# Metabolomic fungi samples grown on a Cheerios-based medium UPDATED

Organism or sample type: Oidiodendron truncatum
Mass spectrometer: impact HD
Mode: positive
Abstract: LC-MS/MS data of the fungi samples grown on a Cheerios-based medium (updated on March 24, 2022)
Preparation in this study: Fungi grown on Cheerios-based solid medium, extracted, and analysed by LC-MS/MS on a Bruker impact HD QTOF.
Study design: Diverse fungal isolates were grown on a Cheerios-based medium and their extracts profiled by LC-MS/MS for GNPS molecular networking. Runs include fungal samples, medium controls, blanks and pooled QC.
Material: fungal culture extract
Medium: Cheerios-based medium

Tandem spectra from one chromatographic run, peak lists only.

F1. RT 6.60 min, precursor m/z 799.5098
123.040: 0.04 | 137.056: 0.03 | 151.071: 0.04 | 184.072: 0.13 | 237.107: 0.03 | 253.102: 0.02 | 255.121: 0.02 | 279.155: 0.11 | 311.146: 0.02 | 360.216: 0.02 | 397.184: 0.02 | 407.240: 0.40 | 408.241: 0.08 | 488.298: 0.31 | 489.301: 0.07 | 663.407: 0.15 | 664.412: 0.05 | 799.509: 1.00

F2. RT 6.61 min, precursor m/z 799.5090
123.041: 0.05 | 137.057: 0.04 | 151.072: 0.04 | 181.083: 0.03 | 184.073: 0.11 | 197.079: 0.02 | 209.078: 0.02 | 219.122: 0.04 | 255.122: 0.02 | 267.118: 0.02 | 279.156: 0.03 | 407.240: 0.51 | 408.243: 0.12 | 488.298: 0.38 | 489.301: 0.11 | 663.410: 0.13 | 664.410: 0.05 | 799.510: 1.00

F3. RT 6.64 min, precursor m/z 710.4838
256.132: 0.18 | 284.127: 0.90 | 286.142: 0.51 | 302.138: 0.75 | 304.154: 0.21 | 312.123: 0.29 | 314.137: 0.21 | 330.133: 1.00 | 331.135: 0.18 | 332.145: 0.26 | 348.143: 0.73 | 358.128: 0.28 | 358.201: 0.19 | 376.139: 0.97 | 386.195: 0.47 | 394.151: 0.27 | 404.206: 0.26 | 450.211: 0.18

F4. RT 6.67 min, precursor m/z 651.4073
123.039: 0.01 | 137.056: 0.01 | 197.075: 0.01 | 209.076: 0.01 | 279.154: 0.04 | 293.136: 0.01 | 521.273: 0.01 | 593.330: 0.03 | 594.333: 0.01 | 595.343: 0.05 | 596.348: 0.02 | 649.391: 0.40 | 651.407: 1.00

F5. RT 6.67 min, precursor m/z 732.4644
123.040: 0.04 | 137.057: 0.02 | 209.077: 0.03 | 279.153: 0.04 | 385.184: 0.02 | 674.386: 0.08 | 675.394: 0.03 | 676.405: 0.05 | 677.411: 0.02 | 730.449: 0.97 | 732.464: 1.00

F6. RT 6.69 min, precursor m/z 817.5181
123.040: 0.11 | 137.057: 0.09 | 179.104: 0.05 | 181.084: 0.08 | 195.099: 0.07 | 197.081: 0.09 | 223.092: 0.07 | 237.107: 0.06 | 253.104: 0.07 | 255.119: 0.08 | 295.154: 0.06 | 311.147: 0.08 | 325.163: 0.05 | 381.190: 0.05 | 385.185: 0.06 | 395.207: 0.05 | 814.529: 0.05 | 817.517: 1.00

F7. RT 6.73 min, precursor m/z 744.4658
123.041: 0.02 | 181.082: 0.01 | 183.062: 0.01 | 195.098: 0.01 | 197.076: 0.01 | 207.098: 0.01 | 209.078: 0.01 | 237.109: 0.01 | 255.121: 0.01 | 329.158: 0.01 | 383.206: 0.01 | 385.185: 0.01 | 632.339: 0.01 | 688.404: 0.07 | 689.407: 0.02 | 690.416: 0.04 | 691.419: 0.01 | 744.466: 1.00

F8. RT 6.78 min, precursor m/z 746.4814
123.040: 0.24 | 137.056: 0.18 | 183.062: 0.08 | 193.082: 0.08 | 195.099: 0.12 | 197.077: 0.08 | 209.078: 0.13 | 237.111: 0.11 | 253.107: 0.09 | 255.119: 0.18 | 311.142: 0.08 | 313.162: 0.10 | 329.158: 0.13 | 385.185: 0.11 | 663.414: 0.18 | 688.402: 0.09 | 744.464: 1.00 | 746.479: 0.67

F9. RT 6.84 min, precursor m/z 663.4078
115.084: 0.06 | 123.042: 0.11 | 181.079: 0.06 | 193.084: 0.06 | 195.099: 0.10 | 197.076: 0.07 | 209.079: 0.09 | 223.093: 0.04 | 237.111: 0.06 | 251.123: 0.04 | 255.118: 0.05 | 279.155: 0.06 | 329.158: 0.07 | 343.169: 0.04 | 363.177: 0.04 | 607.343: 0.09 | 661.451: 0.05 | 663.409: 1.00

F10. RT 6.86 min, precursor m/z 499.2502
123.040: 1.00 | 137.057: 0.37 | 177.086: 0.33 | 181.082: 0.82 | 183.063: 0.37 | 193.082: 0.40 | 195.099: 0.51 | 197.077: 0.37 | 209.077: 0.50 | 221.114: 0.30 | 223.096: 0.35 | 237.109: 0.73 | 251.126: 0.44 | 253.105: 0.33 | 255.121: 0.45 | 295.151: 0.49 | 325.164: 0.30 | 497.277: 0.41

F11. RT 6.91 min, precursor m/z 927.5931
91.038: 0.02 | 123.041: 0.04 | 137.055: 0.02 | 151.072: 0.03 | 181.081: 0.03 | 197.078: 0.03 | 219.123: 0.05 | 253.103: 0.02 | 266.148: 0.03 | 267.120: 0.02 | 279.156: 0.04 | 347.200: 0.02 | 407.240: 0.18 | 408.247: 0.04 | 616.383: 0.16 | 617.386: 0.03 | 663.401: 0.03 | 927.594: 1.00

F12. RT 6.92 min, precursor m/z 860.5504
123.042: 0.01 | 137.058: 0.01 | 179.105: 0.01 | 181.084: 0.01 | 195.097: 0.01 | 197.078: 0.01 | 209.077: 0.01 | 211.096: 0.01 | 237.110: 0.01 | 255.119: 0.01 | 267.120: 0.01 | 802.469: 0.01 | 804.486: 0.03 | 805.490: 0.01 | 858.537: 0.11 | 860.551: 1.00

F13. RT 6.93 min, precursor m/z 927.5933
137.054: 0.09 | 197.078: 0.07 | 237.108: 0.09 | 251.124: 0.07 | 253.103: 0.06 | 266.149: 0.11 | 279.157: 0.07 | 283.120: 0.07 | 295.148: 0.06 | 360.214: 0.07 | 407.239: 0.19 | 511.234: 0.05 | 616.382: 0.16 | 617.386: 0.09 | 663.415: 0.09 | 664.416: 0.06 | 706.431: 0.06 | 927.593: 1.00

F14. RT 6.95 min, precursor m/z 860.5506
804.489: 0.02 | 805.487: 0.01 | 858.536: 0.12 | 860.550: 1.00

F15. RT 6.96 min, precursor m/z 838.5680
338.139: 0.22 | 356.151: 0.39 | 357.154: 0.13 | 374.159: 0.22 | 384.144: 0.54 | 385.148: 0.17 | 402.155: 1.00 | 403.158: 0.24 | 420.164: 0.30 | 430.152: 0.21 | 440.207: 0.21 | 448.160: 0.35 | 449.163: 0.13 | 458.218: 0.46 | 459.221: 0.20 | 504.223: 0.14 | 514.278: 0.37 | 515.281: 0.17

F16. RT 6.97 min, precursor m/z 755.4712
123.042: 0.18 | 137.057: 0.09 | 181.082: 0.10 | 184.071: 0.09 | 195.099: 0.07 | 197.077: 0.08 | 209.078: 0.08 | 251.124: 0.08 | 253.104: 0.07 | 267.119: 0.15 | 295.150: 0.07 | 311.143: 0.07 | 319.080: 0.11 | 321.096: 0.07 | 329.155: 0.09 | 369.186: 0.07 | 753.465: 0.14 | 755.470: 1.00

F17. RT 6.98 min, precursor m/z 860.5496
123.040: 0.02 | 181.082: 0.01 | 802.473: 0.02 | 804.487: 0.03 | 805.487: 0.02 | 858.534: 0.66 | 860.549: 1.00

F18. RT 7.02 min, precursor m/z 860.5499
123.040: 0.06 | 137.056: 0.05 | 179.069: 0.03 | 181.081: 0.04 | 195.099: 0.03 | 209.078: 0.04 | 253.103: 0.05 | 253.143: 0.03 | 255.119: 0.05 | 269.134: 0.04 | 295.153: 0.03 | 311.146: 0.04 | 385.180: 0.03 | 399.199: 0.03 | 443.228: 0.03 | 455.224: 0.03 | 858.532: 0.12 | 860.549: 1.00

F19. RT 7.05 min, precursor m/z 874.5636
123.041: 0.03 | 237.107: 0.02 | 816.485: 0.03 | 817.490: 0.02 | 818.501: 0.02 | 872.549: 0.85 | 874.564: 1.00

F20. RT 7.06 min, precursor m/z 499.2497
123.040: 1.00 | 137.056: 0.24 | 179.066: 0.25 | 179.101: 0.25 | 181.081: 0.53 | 183.062: 0.21 | 193.083: 0.27 | 195.097: 0.42 | 209.076: 0.24 | 221.114: 0.21 | 223.092: 0.25 | 235.129: 0.22 | 237.110: 0.52 | 253.103: 0.22 | 255.120: 0.31 | 295.152: 0.34 | 309.167: 0.27 | 325.162: 0.24

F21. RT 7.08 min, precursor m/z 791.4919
123.041: 0.01 | 137.056: 0.01 | 181.083: 0.01 | 195.098: 0.01 | 197.077: 0.01 | 209.077: 0.01 | 253.105: 0.01 | 255.119: 0.01 | 279.158: 0.01 | 415.193: 0.01 | 735.430: 0.05 | 736.433: 0.02 | 791.491: 1.00

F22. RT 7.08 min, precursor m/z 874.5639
123.040: 0.04 | 137.057: 0.05 | 181.082: 0.03 | 195.100: 0.03 | 209.077: 0.03 | 237.108: 0.04 | 239.084: 0.02 | 251.126: 0.02 | 255.118: 0.03 | 267.118: 0.02 | 295.151: 0.02 | 311.147: 0.02 | 455.226: 0.02 | 459.219: 0.02 | 816.492: 0.04 | 818.493: 0.04 | 872.550: 0.89 | 874.564: 1.00

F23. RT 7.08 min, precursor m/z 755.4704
123.040: 0.04 | 137.055: 0.02 | 177.085: 0.01 | 181.084: 0.03 | 184.073: 0.02 | 193.081: 0.02 | 195.098: 0.02 | 197.077: 0.02 | 209.079: 0.02 | 223.093: 0.02 | 253.105: 0.02 | 255.120: 0.01 | 269.136: 0.01 | 385.184: 0.02 | 699.404: 0.04 | 700.408: 0.02 | 753.456: 0.02 | 755.469: 1.00

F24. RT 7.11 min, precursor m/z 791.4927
661.355: 0.01 | 679.364: 0.01 | 735.430: 0.05 | 736.433: 0.02 | 791.492: 1.00

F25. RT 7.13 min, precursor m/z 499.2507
121.061: 0.36 | 123.041: 1.00 | 137.055: 0.54 | 179.067: 0.35 | 181.083: 0.85 | 193.082: 0.38 | 195.098: 0.53 | 197.078: 0.85 | 209.077: 0.48 | 223.092: 0.57 | 235.128: 0.36 | 237.110: 0.54 | 251.125: 0.44 | 255.122: 0.60 | 267.121: 0.34 | 295.150: 0.38 | 309.168: 0.37 | 311.142: 0.38

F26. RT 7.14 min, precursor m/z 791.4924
123.042: 0.01 | 137.055: 0.01 | 195.099: 0.01 | 255.121: 0.01 | 407.239: 0.01 | 661.356: 0.01 | 735.430: 0.05 | 736.435: 0.02 | 791.492: 1.00

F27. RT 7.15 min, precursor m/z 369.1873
88.075: 0.05 | 121.061: 0.08 | 123.041: 0.18 | 137.056: 0.06 | 165.052: 0.09 | 179.071: 0.04 | 181.080: 0.09 | 183.060: 0.08 | 209.079: 0.14 | 223.095: 0.04 | 237.109: 0.14 | 284.294: 1.00 | 285.297: 0.58 | 286.303: 0.11 | 309.162: 0.06 | 366.373: 0.13 | 367.375: 0.13 | 369.189: 0.13

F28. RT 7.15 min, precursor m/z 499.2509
123.040: 1.00 | 137.056: 0.90 | 177.086: 0.34 | 179.064: 0.36 | 181.083: 0.97 | 183.061: 0.27 | 193.085: 0.48 | 195.100: 0.57 | 197.077: 0.31 | 209.078: 0.84 | 223.092: 0.34 | 237.110: 0.68 | 253.104: 0.34 | 253.144: 0.29 | 255.120: 0.73 | 267.120: 0.37 | 295.152: 0.55 | 369.193: 0.34

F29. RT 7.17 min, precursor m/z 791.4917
661.353: 0.01 | 735.427: 0.05 | 736.433: 0.02 | 737.431: 0.01 | 791.492: 1.00

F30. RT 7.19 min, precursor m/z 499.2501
121.061: 0.26 | 123.040: 1.00 | 137.057: 0.61 | 177.089: 0.26 | 179.066: 0.29 | 179.104: 0.31 | 181.080: 0.51 | 183.063: 0.35 | 193.083: 0.36 | 195.098: 0.37 | 209.076: 0.53 | 223.092: 0.31 | 237.110: 0.68 | 251.125: 0.39 | 253.141: 0.27 | 255.119: 0.68 | 295.149: 0.41 | 499.256: 0.24

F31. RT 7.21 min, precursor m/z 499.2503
121.061: 0.30 | 123.040: 1.00 | 137.056: 0.51 | 138.062: 0.30 | 177.087: 0.33 | 179.068: 0.30 | 181.081: 0.58 | 183.063: 0.33 | 193.083: 0.29 | 195.097: 0.64 | 209.078: 0.57 | 223.093: 0.38 | 235.130: 0.51 | 237.107: 0.74 | 253.105: 0.53 | 255.119: 0.53 | 295.154: 0.30 | 499.252: 0.28

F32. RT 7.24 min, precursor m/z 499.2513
123.040: 1.00 | 137.055: 0.37 | 179.068: 0.24 | 179.103: 0.23 | 181.083: 0.48 | 193.083: 0.37 | 195.097: 0.32 | 197.078: 0.22 | 223.093: 0.33 | 235.132: 0.29 | 237.108: 0.42 | 251.126: 0.27 | 253.106: 0.25 | 253.140: 0.26 | 255.121: 0.23 | 367.172: 0.19 | 369.190: 0.21 | 499.257: 0.25

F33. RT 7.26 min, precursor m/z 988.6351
209.076: 0.01 | 932.566: 0.01 | 933.575: 0.01 | 986.617: 0.12 | 988.634: 1.00

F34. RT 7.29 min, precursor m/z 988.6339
123.039: 0.01 | 137.057: 0.01 | 181.082: 0.01 | 237.113: 0.01 | 269.138: 0.01 | 325.155: 0.01 | 499.257: 0.01 | 930.557: 0.01 | 932.565: 0.01 | 933.575: 0.01 | 986.617: 0.29 | 988.633: 1.00

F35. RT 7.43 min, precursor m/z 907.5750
123.040: 0.04 | 137.056: 0.03 | 181.083: 0.05 | 195.095: 0.02 | 197.078: 0.03 | 209.078: 0.02 | 211.095: 0.03 | 237.108: 0.03 | 251.127: 0.02 | 255.121: 0.04 | 311.142: 0.03 | 323.143: 0.02 | 367.173: 0.02 | 459.220: 0.02 | 515.245: 0.02 | 851.520: 0.02 | 905.565: 0.06 | 907.574: 1.00

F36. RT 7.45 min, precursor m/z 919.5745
123.041: 0.01 | 137.055: 0.01 | 197.080: 0.01 | 863.507: 0.02 | 864.514: 0.01 | 919.574: 1.00

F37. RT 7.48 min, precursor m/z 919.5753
137.057: 0.01 | 789.442: 0.01 | 807.454: 0.01 | 863.509: 0.03 | 864.518: 0.01 | 919.575: 1.00

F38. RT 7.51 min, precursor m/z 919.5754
123.040: 0.01 | 181.083: 0.01 | 195.099: 0.01 | 197.078: 0.01 | 209.079: 0.01 | 237.114: 0.01 | 251.125: 0.01 | 253.102: 0.01 | 255.119: 0.01 | 267.118: 0.01 | 279.156: 0.01 | 293.171: 0.01 | 295.150: 0.01 | 789.444: 0.01 | 863.511: 0.03 | 864.513: 0.01 | 917.470: 0.01 | 919.576: 1.00

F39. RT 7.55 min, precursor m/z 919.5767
123.040: 0.03 | 137.055: 0.03 | 193.080: 0.02 | 197.075: 0.02 | 209.078: 0.03 | 211.094: 0.03 | 255.123: 0.02 | 267.121: 0.02 | 295.151: 0.02 | 311.144: 0.02 | 403.201: 0.02 | 459.211: 0.02 | 471.223: 0.02 | 501.271: 0.02 | 863.510: 0.03 | 864.517: 0.02 | 917.455: 0.02 | 919.576: 1.00

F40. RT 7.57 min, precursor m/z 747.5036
123.041: 0.10 | 137.056: 0.03 | 181.084: 0.04 | 183.063: 0.03 | 193.082: 0.04 | 195.099: 0.05 | 197.077: 0.05 | 209.079: 0.04 | 251.123: 0.04 | 253.139: 0.04 | 255.119: 0.07 | 311.147: 0.04 | 313.162: 0.04 | 329.159: 0.07 | 385.182: 0.05 | 387.201: 0.04 | 745.490: 0.10 | 747.503: 1.00

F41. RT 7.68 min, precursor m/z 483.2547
121.061: 0.45 | 123.039: 1.00 | 179.067: 0.63 | 181.084: 0.88 | 195.100: 0.50 | 209.078: 0.70 | 221.116: 0.43 | 223.097: 0.61 | 235.131: 0.55 | 237.109: 0.94 | 239.087: 0.43 | 251.124: 0.39 | 255.122: 0.47 | 265.107: 0.37 | 295.149: 0.46 | 351.181: 0.48 | 481.271: 0.37 | 483.257: 0.63

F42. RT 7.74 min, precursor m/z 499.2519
123.041: 1.00 | 137.056: 0.50 | 163.072: 0.32 | 177.089: 0.53 | 179.067: 0.44 | 181.082: 0.69 | 183.062: 0.43 | 193.084: 0.40 | 209.079: 0.63 | 223.093: 0.65 | 237.110: 0.90 | 239.090: 0.33 | 251.124: 0.34 | 253.105: 0.54 | 255.121: 0.68 | 295.151: 0.52 | 309.166: 0.32 | 497.243: 0.42

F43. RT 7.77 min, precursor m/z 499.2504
123.041: 1.00 | 137.057: 0.49 | 163.072: 0.28 | 179.066: 0.44 | 181.083: 0.90 | 193.083: 0.50 | 195.100: 0.88 | 197.078: 0.40 | 209.077: 0.41 | 223.093: 0.40 | 237.109: 0.63 | 237.144: 0.32 | 251.125: 0.36 | 253.142: 0.33 | 255.118: 0.63 | 293.134: 0.43 | 295.151: 0.48 | 497.275: 0.31

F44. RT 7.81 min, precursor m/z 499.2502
123.040: 1.00 | 137.055: 0.52 | 165.050: 0.26 | 179.067: 0.45 | 181.082: 0.66 | 183.061: 0.43 | 195.099: 0.34 | 197.077: 0.62 | 209.077: 0.34 | 223.094: 0.53 | 235.130: 0.30 | 237.109: 0.95 | 255.118: 0.49 | 267.119: 0.29 | 295.151: 0.30 | 309.130: 0.33 | 369.189: 0.30 | 497.272: 0.29

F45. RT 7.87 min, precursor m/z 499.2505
123.041: 1.00 | 137.056: 0.49 | 177.087: 0.32 | 179.069: 0.35 | 181.082: 0.76 | 183.063: 0.25 | 193.082: 0.28 | 195.097: 0.67 | 209.075: 0.44 | 223.093: 0.42 | 235.128: 0.30 | 237.109: 0.66 | 251.123: 0.33 | 255.119: 0.72 | 267.121: 0.38 | 293.137: 0.27 | 295.150: 0.25 | 497.274: 0.25

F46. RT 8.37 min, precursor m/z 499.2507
121.061: 0.29 | 123.041: 1.00 | 137.057: 0.40 | 179.105: 0.26 | 181.083: 0.63 | 193.082: 0.22 | 195.098: 0.27 | 209.080: 0.30 | 223.092: 0.24 | 235.129: 0.38 | 237.110: 0.52 | 251.123: 0.32 | 253.104: 0.26 | 253.143: 0.26 | 255.119: 0.51 | 295.149: 0.30 | 309.172: 0.23 | 497.237: 0.30

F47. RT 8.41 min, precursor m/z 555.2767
123.040: 1.00 | 137.056: 0.41 | 179.069: 0.21 | 181.080: 0.46 | 193.083: 0.22 | 195.099: 0.48 | 197.078: 0.33 | 209.080: 0.35 | 235.127: 0.23 | 237.109: 0.53 | 251.122: 0.29 | 253.139: 0.26 | 255.117: 0.25 | 295.152: 0.45 | 311.146: 0.23 | 313.161: 0.27 | 323.151: 0.20 | 555.277: 0.22

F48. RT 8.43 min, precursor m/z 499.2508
121.062: 0.23 | 123.040: 1.00 | 125.020: 0.25 | 137.056: 0.66 | 177.088: 0.27 | 179.067: 0.38 | 181.083: 0.73 | 183.062: 0.28 | 195.098: 0.83 | 197.079: 0.43 | 209.079: 0.37 | 221.116: 0.25 | 223.094: 0.47 | 237.109: 0.77 | 251.126: 0.28 | 253.104: 0.46 | 255.119: 0.51 | 295.154: 0.35

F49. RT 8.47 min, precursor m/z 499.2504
123.041: 1.00 | 137.055: 0.38 | 164.078: 0.23 | 179.067: 0.28 | 181.082: 0.91 | 193.083: 0.30 | 195.098: 0.28 | 197.077: 0.34 | 209.079: 0.24 | 223.095: 0.30 | 235.132: 0.23 | 237.109: 0.41 | 255.120: 0.63 | 267.117: 0.25 | 295.153: 0.35 | 309.165: 0.24 | 369.186: 0.39 | 499.257: 0.23

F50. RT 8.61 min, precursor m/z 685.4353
685.435: 1.00

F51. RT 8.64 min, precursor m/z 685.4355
685.435: 1.00

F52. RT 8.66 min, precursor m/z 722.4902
123.040: 0.03 | 439.202: 0.02 | 495.264: 0.12 | 496.269: 0.03 | 551.328: 0.13 | 552.328: 0.04 | 607.390: 0.08 | 608.397: 0.04 | 663.451: 0.04 | 664.452: 0.02 | 685.435: 1.00 | 686.437: 0.22

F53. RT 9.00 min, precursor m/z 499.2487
123.040: 1.00 | 165.051: 0.33 | 179.067: 0.61 | 179.102: 0.30 | 181.082: 0.92 | 183.060: 0.36 | 193.084: 0.31 | 195.099: 0.42 | 197.075: 0.33 | 223.094: 0.32 | 235.130: 0.33 | 237.108: 0.52 | 251.123: 0.37 | 253.140: 0.30 | 255.118: 0.63 | 267.119: 0.29 | 295.150: 0.47 | 369.187: 0.29

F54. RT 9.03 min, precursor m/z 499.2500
123.041: 1.00 | 137.056: 0.52 | 163.073: 0.28 | 179.068: 0.29 | 181.082: 0.79 | 193.083: 0.29 | 195.101: 0.48 | 197.079: 0.48 | 209.078: 0.61 | 223.092: 0.41 | 237.108: 0.81 | 251.127: 0.30 | 253.106: 0.31 | 255.121: 0.48 | 295.151: 0.48 | 309.133: 0.28 | 309.165: 0.39 | 497.271: 0.30

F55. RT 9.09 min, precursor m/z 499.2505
121.061: 0.30 | 123.041: 1.00 | 137.056: 0.32 | 165.051: 0.26 | 179.066: 0.47 | 181.082: 0.59 | 193.082: 0.25 | 195.099: 0.36 | 197.078: 0.36 | 209.078: 0.48 | 221.114: 0.28 | 235.129: 0.27 | 237.108: 0.90 | 255.119: 0.27 | 295.150: 0.53 | 309.169: 0.26 | 497.272: 0.27 | 499.253: 0.36

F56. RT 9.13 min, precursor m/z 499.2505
123.040: 1.00 | 137.056: 0.44 | 165.052: 0.22 | 179.105: 0.20 | 181.083: 0.66 | 193.084: 0.27 | 195.097: 0.51 | 197.077: 0.26 | 209.077: 0.45 | 223.092: 0.41 | 235.126: 0.21 | 237.110: 0.44 | 251.128: 0.28 | 253.104: 0.22 | 255.121: 0.26 | 295.149: 0.29 | 309.167: 0.29 | 369.189: 0.26

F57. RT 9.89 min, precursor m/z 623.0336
269.939: 0.08 | 274.931: 0.05 | 287.947: 0.05 | 289.943: 0.05 | 311.940: 0.05 | 331.954: 0.13 | 351.963: 0.06 | 353.949: 0.06 | 393.966: 0.18 | 413.973: 0.11 | 415.976: 0.14 | 455.984: 0.15 | 475.993: 0.28 | 477.989: 0.16 | 540.003: 0.79 | 541.008: 0.15 | 558.018: 0.25 | 623.030: 1.00

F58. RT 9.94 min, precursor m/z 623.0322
125.991: 0.04 | 248.979: 0.05 | 274.928: 0.04 | 290.927: 0.07 | 351.957: 0.05 | 393.967: 0.23 | 413.974: 0.18 | 415.971: 0.19 | 455.986: 0.25 | 457.976: 0.05 | 475.992: 0.22 | 477.989: 0.47 | 478.984: 0.06 | 540.006: 1.00 | 541.014: 0.10 | 558.014: 0.33 | 623.032: 0.98

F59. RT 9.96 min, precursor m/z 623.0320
268.925: 0.05 | 289.947: 0.10 | 290.930: 0.05 | 329.956: 0.06 | 331.950: 0.08 | 336.950: 0.05 | 351.956: 0.08 | 393.970: 0.32 | 413.973: 0.06 | 415.974: 0.14 | 455.987: 0.13 | 475.989: 0.19 | 477.989: 0.39 | 540.005: 0.97 | 541.013: 0.14 | 558.015: 0.26 | 559.017: 0.07 | 623.030: 1.00

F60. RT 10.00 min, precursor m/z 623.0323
267.950: 0.05 | 289.946: 0.09 | 331.954: 0.11 | 333.948: 0.07 | 351.960: 0.09 | 393.969: 0.16 | 413.972: 0.08 | 415.973: 0.16 | 455.981: 0.25 | 457.981: 0.07 | 475.998: 0.20 | 477.002: 0.06 | 477.991: 0.34 | 540.006: 0.83 | 541.012: 0.10 | 558.021: 0.20 | 559.014: 0.07 | 623.034: 1.00
